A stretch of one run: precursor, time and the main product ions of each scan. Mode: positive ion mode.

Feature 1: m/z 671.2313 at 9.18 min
# TOP (>70%)
671.229
# HIGH (30-70%)
584.215
# MID (10-30%)
525.203, 585.228, 586.215, 655.521
# LOW (<10%)
144.068, 569.206, 587.223, 669.460

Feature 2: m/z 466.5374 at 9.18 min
# TOP (>70%)
466.535
# LOW (<10%)
168.067, 169.052, 212.258, 214.257, 226.954, 291.117, 412.259, 412.756, 463.779

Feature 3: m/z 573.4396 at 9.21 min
# TOP (>70%)
573.433
# MID (10-30%)
558.286, 571.316
# LOW (<10%)
270.278, 443.448, 446.529, 447.438, 491.445, 571.395, 571.844

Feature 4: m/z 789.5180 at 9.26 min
# TOP (>70%)
789.516
# HIGH (30-70%)
787.590
# MID (10-30%)
313.275, 493.274, 537.301, 785.484, 786.471, 787.489
# LOW (<10%)
509.246, 786.025

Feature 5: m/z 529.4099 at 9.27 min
# TOP (>70%)
529.407
# LOW (<10%)
198.892, 245.006, 258.225, 309.149, 331.326, 338.292, 405.315, 460.237, 526.299

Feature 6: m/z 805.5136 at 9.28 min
# TOP (>70%)
805.507
# HIGH (30-70%)
717.417
# MID (10-30%)
493.279, 552.288, 565.295, 636.382, 649.360, 718.420, 787.504, 803.484

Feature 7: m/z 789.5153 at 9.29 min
# TOP (>70%)
789.515
# HIGH (30-70%)
787.493, 787.593
# MID (10-30%)
493.281, 785.476, 786.476
# LOW (<10%)
252.875, 311.256, 354.143, 387.227

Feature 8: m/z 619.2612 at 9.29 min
# TOP (>70%)
619.253
# MID (10-30%)
433.410, 473.245, 547.247, 550.252, 559.231, 605.284, 617.420, 617.457, 617.506

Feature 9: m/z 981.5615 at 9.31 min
# TOP (>70%)
981.555
# LOW (<10%)
226.945, 405.140, 636.470, 679.332, 680.332, 681.328, 705.349, 819.489, 938.157

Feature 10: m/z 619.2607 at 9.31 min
# TOP (>70%)
617.240
# HIGH (30-70%)
550.255, 619.254
# MID (10-30%)
158.963, 190.122, 463.212, 515.235, 531.239, 559.216, 617.405

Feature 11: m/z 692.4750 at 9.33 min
# TOP (>70%)
692.469
# LOW (<10%)
227.134, 431.254, 492.884, 496.475, 497.490, 514.489, 519.339, 531.420, 542.232

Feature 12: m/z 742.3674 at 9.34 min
# TOP (>70%)
724.346
# HIGH (30-70%)
501.226, 636.321, 651.303, 725.352, 742.362
# MID (10-30%)
623.318, 634.316, 635.311, 739.496

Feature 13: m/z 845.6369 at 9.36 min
# TOP (>70%)
845.630
# LOW (<10%)
147.116, 153.020, 187.094, 245.227, 604.486, 767.475, 820.447, 823.677, 843.482

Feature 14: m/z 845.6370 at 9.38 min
# TOP (>70%)
845.633
# LOW (<10%)
101.133, 155.070, 158.963, 226.947, 562.266, 811.464, 817.482, 843.465, 843.513

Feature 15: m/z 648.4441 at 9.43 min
# TOP (>70%)
648.439
# MID (10-30%)
182.070, 261.124, 421.168, 531.235, 549.250, 550.254, 605.285, 646.471, 646.512

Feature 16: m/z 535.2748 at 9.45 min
# TOP (>70%)
535.270
# MID (10-30%)
507.276
# LOW (<10%)
372.325, 433.209, 435.258, 447.215, 447.249, 461.276, 532.364, 533.337

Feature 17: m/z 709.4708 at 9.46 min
# TOP (>70%)
690.368, 691.368, 709.471
# HIGH (30-70%)
600.332
# MID (10-30%)
588.342, 601.340, 617.338, 618.336, 692.369, 707.478

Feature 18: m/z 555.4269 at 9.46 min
# TOP (>70%)
555.424
# MID (10-30%)
271.216, 291.141, 355.159, 376.352, 443.818, 476.731, 486.246, 499.255, 538.524

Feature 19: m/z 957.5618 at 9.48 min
# TOP (>70%)
957.554
# HIGH (30-70%)
955.596
# MID (10-30%)
655.325, 656.345
# LOW (<10%)
347.092, 613.153, 705.339, 795.505, 913.449, 955.748

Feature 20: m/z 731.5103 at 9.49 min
# TOP (>70%)
731.504
# MID (10-30%)
226.951, 307.228, 400.230, 486.235, 555.445, 714.977, 728.020, 729.392, 729.495

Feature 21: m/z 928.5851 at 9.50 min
# TOP (>70%)
928.579
# MID (10-30%)
216.140
# LOW (<10%)
218.923, 226.955, 506.156, 523.244, 713.443, 739.450, 844.349, 926.585

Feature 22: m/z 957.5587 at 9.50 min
# TOP (>70%)
957.552
# MID (10-30%)
173.047, 226.953, 236.199, 641.245, 656.336, 914.435, 921.553, 954.594, 955.596

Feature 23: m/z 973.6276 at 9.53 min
# TOP (>70%)
973.624
# MID (10-30%)
843.476, 844.464, 883.527, 971.593
# LOW (<10%)
226.947, 275.251, 363.086, 627.268, 953.627

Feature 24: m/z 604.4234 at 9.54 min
# TOP (>70%)
604.419
# MID (10-30%)
142.937, 156.133, 203.082, 209.029, 344.244, 371.265, 476.291, 480.142, 570.527

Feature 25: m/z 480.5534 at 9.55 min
# TOP (>70%)
480.549
# MID (10-30%)
477.331
# LOW (<10%)
138.050, 168.066, 201.118, 250.164, 291.168, 343.288, 389.817, 442.912

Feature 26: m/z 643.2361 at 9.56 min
# TOP (>70%)
643.235
# MID (10-30%)
334.303, 537.200, 558.224, 625.221, 640.455, 641.435
# LOW (<10%)
276.160, 538.219, 639.512

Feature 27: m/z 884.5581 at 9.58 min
# TOP (>70%)
884.552
# MID (10-30%)
695.438
# LOW (<10%)
216.142, 217.143, 533.281, 815.089, 815.528, 880.541, 880.617, 881.601

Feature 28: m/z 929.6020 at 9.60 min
# TOP (>70%)
929.593
# LOW (<10%)
226.952, 259.170, 288.271, 539.263, 590.465, 607.492, 653.316, 787.497, 925.643

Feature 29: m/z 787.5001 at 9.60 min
# TOP (>70%)
787.495
# MID (10-30%)
507.248, 784.525, 785.551
# LOW (<10%)
226.951, 319.196, 430.925, 493.272, 520.268, 785.485

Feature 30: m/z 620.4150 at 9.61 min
# TOP (>70%)
620.413
# MID (10-30%)
175.098, 289.165, 316.198, 566.494, 606.480, 617.409, 618.440
# LOW (<10%)
413.971, 428.272

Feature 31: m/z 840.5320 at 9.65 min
# TOP (>70%)
840.525
# LOW (<10%)
216.143, 217.143, 226.948, 625.394, 626.404, 651.408, 702.869, 836.570, 838.610

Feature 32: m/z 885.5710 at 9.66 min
# TOP (>70%)
885.568
# LOW (<10%)
128.902, 131.085, 267.144, 344.085, 547.305, 616.292, 701.363, 883.465, 883.554

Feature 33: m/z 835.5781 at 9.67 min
# TOP (>70%)
216.141
# HIGH (30-70%)
226.951, 651.416, 833.547, 835.581
# MID (10-30%)
332.152, 566.891, 637.364, 702.867, 831.521

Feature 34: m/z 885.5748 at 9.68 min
# TOP (>70%)
885.570
# LOW (<10%)
191.191, 615.022, 734.829, 815.536, 821.558, 843.494, 844.405, 881.611, 882.628

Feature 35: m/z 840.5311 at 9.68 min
# TOP (>70%)
840.523
# MID (10-30%)
216.146, 226.949, 539.336
# LOW (<10%)
212.099, 494.574, 795.384, 837.613, 838.331, 838.483

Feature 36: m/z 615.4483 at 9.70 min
# TOP (>70%)
615.441
# MID (10-30%)
612.432
# LOW (<10%)
73.022, 190.125, 411.140, 423.347, 571.263, 571.296, 585.352, 613.338

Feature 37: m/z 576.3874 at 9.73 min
# TOP (>70%)
576.384
# MID (10-30%)
298.167, 306.888, 528.844, 536.247, 566.407, 573.925, 574.415
# LOW (<10%)
184.176, 294.050

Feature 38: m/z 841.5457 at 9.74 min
# TOP (>70%)
841.541
# LOW (<10%)
147.051, 217.192, 226.949, 282.194, 567.895, 837.566, 838.563, 839.505, 839.649

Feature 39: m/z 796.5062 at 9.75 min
# TOP (>70%)
796.500
# MID (10-30%)
581.361
# LOW (<10%)
216.141, 320.857, 582.368, 607.382, 608.386, 727.531, 792.528, 793.550

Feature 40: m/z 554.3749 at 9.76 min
# TOP (>70%)
554.372
# MID (10-30%)
184.211, 276.153, 386.828, 429.697, 449.275, 532.384, 545.788, 551.351, 551.496

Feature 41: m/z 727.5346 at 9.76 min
# TOP (>70%)
727.534
# MID (10-30%)
192.152, 383.325, 399.247, 587.289, 661.490, 715.898, 724.494, 725.468
# LOW (<10%)
439.342

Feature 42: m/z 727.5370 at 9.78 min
# TOP (>70%)
727.532
# MID (10-30%)
141.127, 185.039, 190.119, 229.061, 391.229, 436.395, 498.908, 645.320, 686.437

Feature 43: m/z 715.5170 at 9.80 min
# TOP (>70%)
715.515
# MID (10-30%)
713.439
# LOW (<10%)
133.100, 180.091, 211.141, 220.224, 641.378, 712.533, 713.501, 713.542

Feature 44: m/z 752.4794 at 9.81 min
# TOP (>70%)
752.476
# MID (10-30%)
537.341, 563.353
# LOW (<10%)
159.117, 216.137, 538.327, 564.358, 722.067, 749.493, 750.533

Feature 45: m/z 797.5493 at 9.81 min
# TOP (>70%)
779.548
# HIGH (30-70%)
117.070, 126.051, 180.087, 235.213, 780.561, 792.006, 793.533, 794.607, 795.531

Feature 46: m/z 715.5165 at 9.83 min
# TOP (>70%)
715.510
# MID (10-30%)
713.491
# LOW (<10%)
114.091, 125.076, 190.122, 210.190, 213.123, 239.114, 272.268, 354.337

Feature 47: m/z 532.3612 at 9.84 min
# TOP (>70%)
532.359
# HIGH (30-70%)
530.470
# MID (10-30%)
395.233, 529.408, 530.524
# LOW (<10%)
373.938, 384.069, 384.233, 437.088, 530.570

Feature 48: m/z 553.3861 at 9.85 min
# TOP (>70%)
553.380
# MID (10-30%)
550.497, 551.263, 551.328
# LOW (<10%)
124.847, 187.107, 420.889, 535.557, 550.633, 551.460

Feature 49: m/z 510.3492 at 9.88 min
# TOP (>70%)
508.580
# HIGH (30-70%)
510.347
# LOW (<10%)
142.939, 158.963, 192.092, 226.958, 492.557, 499.365, 507.334, 507.557

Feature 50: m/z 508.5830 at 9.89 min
# TOP (>70%)
508.577
# MID (10-30%)
142.939, 254.285, 256.264, 285.304, 299.985
# LOW (<10%)
204.178, 506.309, 506.467, 507.012

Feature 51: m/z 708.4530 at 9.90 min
# TOP (>70%)
708.450
# HIGH (30-70%)
493.314, 519.332
# MID (10-30%)
494.554, 520.323, 706.464
# LOW (<10%)
216.144, 494.318, 667.426, 705.507

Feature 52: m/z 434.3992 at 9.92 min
# TOP (>70%)
434.397
# LOW (<10%)
109.101, 136.060, 154.049, 184.882, 214.077, 391.339, 431.354, 431.391, 432.327

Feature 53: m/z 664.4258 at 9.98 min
# TOP (>70%)
664.421
# HIGH (30-70%)
449.286
# MID (10-30%)
475.302, 565.280, 566.286, 580.302, 581.304, 593.277
# LOW (<10%)
551.258, 579.295

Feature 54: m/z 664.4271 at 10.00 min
# TOP (>70%)
565.285, 580.301
# HIGH (30-70%)
449.285, 450.293, 475.303, 479.241, 521.285, 566.289, 579.296
# MID (10-30%)
565.323

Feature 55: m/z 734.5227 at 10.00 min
# TOP (>70%)
734.514
# MID (10-30%)
494.568, 495.571
# LOW (<10%)
212.092, 226.949, 256.265, 309.243, 346.169, 350.187, 731.466

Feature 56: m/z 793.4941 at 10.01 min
# TOP (>70%)
180.086, 517.274, 791.526
# HIGH (30-70%)
216.143, 465.330, 494.563, 581.377, 593.381, 780.563, 790.529

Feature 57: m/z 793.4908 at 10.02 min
# TOP (>70%)
793.483
# HIGH (30-70%)
517.276
# MID (10-30%)
138.035, 221.084, 223.207, 324.256, 333.241, 518.274, 790.512, 791.526

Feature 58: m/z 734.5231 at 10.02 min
# TOP (>70%)
734.515
# MID (10-30%)
121.028, 226.952, 294.942, 362.914, 494.560, 495.569, 579.263, 730.481, 731.497

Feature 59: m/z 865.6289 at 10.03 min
# TOP (>70%)
865.624
# MID (10-30%)
222.224, 232.902, 355.286, 494.571, 795.401, 863.574
# LOW (<10%)
205.123, 263.141, 734.522

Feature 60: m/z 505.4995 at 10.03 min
# TOP (>70%)
256.259, 264.324, 320.852
# HIGH (30-70%)
127.119, 283.312, 313.211, 318.790, 435.255, 502.853, 503.340

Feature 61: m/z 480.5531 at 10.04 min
# TOP (>70%)
480.550
# MID (10-30%)
447.419
# LOW (<10%)
158.965, 167.076, 347.193, 439.140, 445.378, 461.309, 477.398, 478.537

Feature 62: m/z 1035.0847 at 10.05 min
# TOP (>70%)
494.565
# HIGH (30-70%)
495.570
# MID (10-30%)
496.573
# LOW (<10%)
129.987, 158.913, 226.954, 243.100, 522.603, 696.800, 891.554

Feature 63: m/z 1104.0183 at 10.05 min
# TOP (>70%)
563.501
# HIGH (30-70%)
564.506
# MID (10-30%)
565.505
# LOW (<10%)
90.979, 589.250, 829.898, 1052.821

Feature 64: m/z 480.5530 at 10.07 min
# TOP (>70%)
480.552
# LOW (<10%)
121.032, 172.117, 183.030, 194.094, 357.149, 383.442, 385.268, 447.418, 478.293

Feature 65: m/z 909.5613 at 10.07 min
# TOP (>70%)
909.555
# HIGH (30-70%)
172.116, 485.122, 487.118
# MID (10-30%)
116.055, 173.118, 486.121, 488.118, 631.330, 748.523

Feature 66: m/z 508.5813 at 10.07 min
# TOP (>70%)
508.579
# MID (10-30%)
505.424, 506.422, 506.552
# LOW (<10%)
109.101, 256.261, 271.320, 422.251, 434.696, 456.420

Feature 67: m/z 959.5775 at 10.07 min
# TOP (>70%)
959.571
# MID (10-30%)
495.293, 657.350, 955.597, 957.613
# LOW (<10%)
563.503, 658.353, 798.520, 915.447, 916.455

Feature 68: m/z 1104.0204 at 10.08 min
# TOP (>70%)
563.500
# HIGH (30-70%)
564.502
# MID (10-30%)
565.509
# LOW (<10%)
226.951, 362.922, 363.936, 563.405, 566.515, 900.472, 1101.603

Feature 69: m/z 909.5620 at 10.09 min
# TOP (>70%)
909.555
# HIGH (30-70%)
172.116, 485.121, 487.120
# MID (10-30%)
116.051, 439.134, 486.121, 488.124, 489.114
# LOW (<10%)
681.350

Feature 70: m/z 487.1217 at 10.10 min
# TOP (>70%)
172.116
# MID (10-30%)
116.055, 173.119, 439.135, 441.133
# LOW (<10%)
174.134, 217.198, 402.787, 485.121, 485.339

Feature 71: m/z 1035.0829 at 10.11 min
# TOP (>70%)
494.567, 563.500
# HIGH (30-70%)
495.572, 564.504
# LOW (<10%)
226.949, 274.157, 496.576, 522.592, 565.502, 566.500

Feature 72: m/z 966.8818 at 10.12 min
# TOP (>70%)
494.567
# HIGH (30-70%)
495.301, 495.570
# LOW (<10%)
496.305, 496.571, 966.871

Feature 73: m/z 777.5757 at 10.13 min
# TOP (>70%)
777.569
# MID (10-30%)
306.170
# LOW (<10%)
246.073, 305.171, 309.132, 494.575, 498.890, 510.267, 679.190, 774.883

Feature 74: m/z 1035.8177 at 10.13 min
# TOP (>70%)
563.502
# HIGH (30-70%)
564.506
# MID (10-30%)
565.503
# LOW (<10%)
494.566, 495.567, 496.562

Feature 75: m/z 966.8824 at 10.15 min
# TOP (>70%)
494.566
# HIGH (30-70%)
495.301, 495.568
# LOW (<10%)
226.953, 423.356, 493.574, 496.299, 496.570, 497.314, 966.879

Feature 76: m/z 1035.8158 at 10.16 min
# TOP (>70%)
494.565, 563.501
# HIGH (30-70%)
564.508
# MID (10-30%)
232.948, 495.567, 496.294, 496.568, 565.506
# LOW (<10%)
132.080, 452.381

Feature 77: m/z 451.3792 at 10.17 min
# TOP (>70%)
451.376
# MID (10-30%)
413.261
# LOW (<10%)
109.101, 110.076, 252.122, 369.694, 393.731, 405.238, 449.195, 449.346

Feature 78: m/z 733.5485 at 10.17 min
# TOP (>70%)
733.540
# MID (10-30%)
494.562
# LOW (<10%)
195.062, 226.953, 367.264, 494.042, 526.513, 537.488, 563.390, 714.530

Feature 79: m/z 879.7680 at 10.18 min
# TOP (>70%)
451.375
# HIGH (30-70%)
452.377
# MID (10-30%)
323.150, 494.563, 495.567
# LOW (<10%)
226.956, 269.105, 308.072, 652.466, 876.460

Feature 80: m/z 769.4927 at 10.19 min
# TOP (>70%)
769.487
# LOW (<10%)
335.258, 491.261, 492.267, 498.902, 519.291, 520.292, 765.553, 766.534, 767.544

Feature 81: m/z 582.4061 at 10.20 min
# TOP (>70%)
582.403
# MID (10-30%)
579.476
# LOW (<10%)
161.133, 162.138, 164.922, 211.062, 231.174, 567.448, 579.513, 580.493

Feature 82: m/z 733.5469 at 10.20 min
# TOP (>70%)
733.542
# MID (10-30%)
494.566
# LOW (<10%)
226.954, 463.868, 485.652, 495.576, 568.541, 583.913, 703.191, 714.493

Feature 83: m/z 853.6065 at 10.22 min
# TOP (>70%)
853.600
# MID (10-30%)
323.135, 495.572, 625.444, 789.515, 850.580, 851.613
# LOW (<10%)
218.084, 253.203, 300.891

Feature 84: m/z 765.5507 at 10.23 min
# TOP (>70%)
765.549
# MID (10-30%)
226.947, 335.260, 352.130, 491.258, 519.296, 587.462, 652.451, 762.521, 763.499

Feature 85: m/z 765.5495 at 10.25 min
# TOP (>70%)
765.546
# MID (10-30%)
226.951, 430.905, 519.296, 761.592, 761.866, 763.486
# LOW (<10%)
491.255, 495.567, 763.531

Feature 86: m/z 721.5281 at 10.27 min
# TOP (>70%)
721.520
# MID (10-30%)
125.932, 164.920, 253.061, 494.567, 515.394, 542.508, 718.817, 719.357, 719.513

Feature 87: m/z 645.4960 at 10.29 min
# TOP (>70%)
645.490
# LOW (<10%)
164.924, 232.906, 236.941, 238.942, 442.865, 523.232, 565.565, 643.561, 643.624

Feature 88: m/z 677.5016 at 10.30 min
# TOP (>70%)
677.494
# MID (10-30%)
338.338, 675.462
# LOW (<10%)
234.225, 291.157, 456.840, 508.550, 557.242, 662.534, 673.546

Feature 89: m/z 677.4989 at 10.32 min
# TOP (>70%)
677.493
# MID (10-30%)
640.439, 675.395, 675.464
# LOW (<10%)
142.062, 172.108, 177.163, 322.152, 421.372, 674.557

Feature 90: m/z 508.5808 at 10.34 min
# TOP (>70%)
508.577
# MID (10-30%)
142.937, 256.258
# LOW (<10%)
167.173, 355.259, 366.685, 395.229, 440.434, 506.397, 506.466

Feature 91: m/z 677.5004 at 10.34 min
# TOP (>70%)
677.496
# MID (10-30%)
647.508, 675.479
# LOW (<10%)
170.101, 171.069, 199.099, 642.924, 648.502, 674.474, 675.542

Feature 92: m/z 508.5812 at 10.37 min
# TOP (>70%)
508.579
# MID (10-30%)
142.938, 256.260
# LOW (<10%)
147.061, 235.140, 466.234, 479.833, 505.345, 506.351, 506.569

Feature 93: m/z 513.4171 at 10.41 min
# TOP (>70%)
513.414
# MID (10-30%)
142.938
# LOW (<10%)
226.948, 441.413, 510.504, 510.565, 511.281, 511.345, 511.503, 511.572

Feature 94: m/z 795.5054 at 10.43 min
# TOP (>70%)
795.504
# MID (10-30%)
517.274, 793.523, 793.567
# LOW (<10%)
495.574, 518.279, 519.296, 659.342, 660.809, 792.526

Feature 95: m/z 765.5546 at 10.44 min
# TOP (>70%)
765.547
# LOW (<10%)
226.949, 263.130, 362.922, 375.216, 494.566, 498.890, 522.596, 762.464, 763.565

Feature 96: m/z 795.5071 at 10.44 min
# TOP (>70%)
795.503
# MID (10-30%)
158.966, 226.954, 517.275, 519.286, 592.810, 793.542
# LOW (<10%)
518.270, 661.810, 791.519

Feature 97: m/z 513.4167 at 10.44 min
# TOP (>70%)
513.412
# MID (10-30%)
142.939, 510.347, 510.503, 510.837, 511.313, 511.507
# LOW (<10%)
144.932, 226.957, 511.848

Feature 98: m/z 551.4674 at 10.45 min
# TOP (>70%)
551.462
# MID (10-30%)
142.939, 435.259, 511.283, 549.348
# LOW (<10%)
144.935, 508.549, 512.278, 549.286, 549.449

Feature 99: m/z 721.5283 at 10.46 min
# TOP (>70%)
721.522
# LOW (<10%)
226.955, 595.395, 685.427, 717.557, 718.648, 718.819, 719.475, 719.549, 719.819

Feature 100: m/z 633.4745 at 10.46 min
# TOP (>70%)
633.470
# LOW (<10%)
190.122, 226.951, 362.923, 495.567, 547.357, 630.370, 630.519, 631.436, 631.549

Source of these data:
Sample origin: Cyanobacteria
Acquired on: maXis
Preparation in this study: Cyanobacterial extracts fractionated in 96-well plates, analyzed by LC-ESI-qToF MS/MS on a maXis instrument.
Method: LC-ESI-qToF MS/MS, maXis
Study: Cyanobacteria
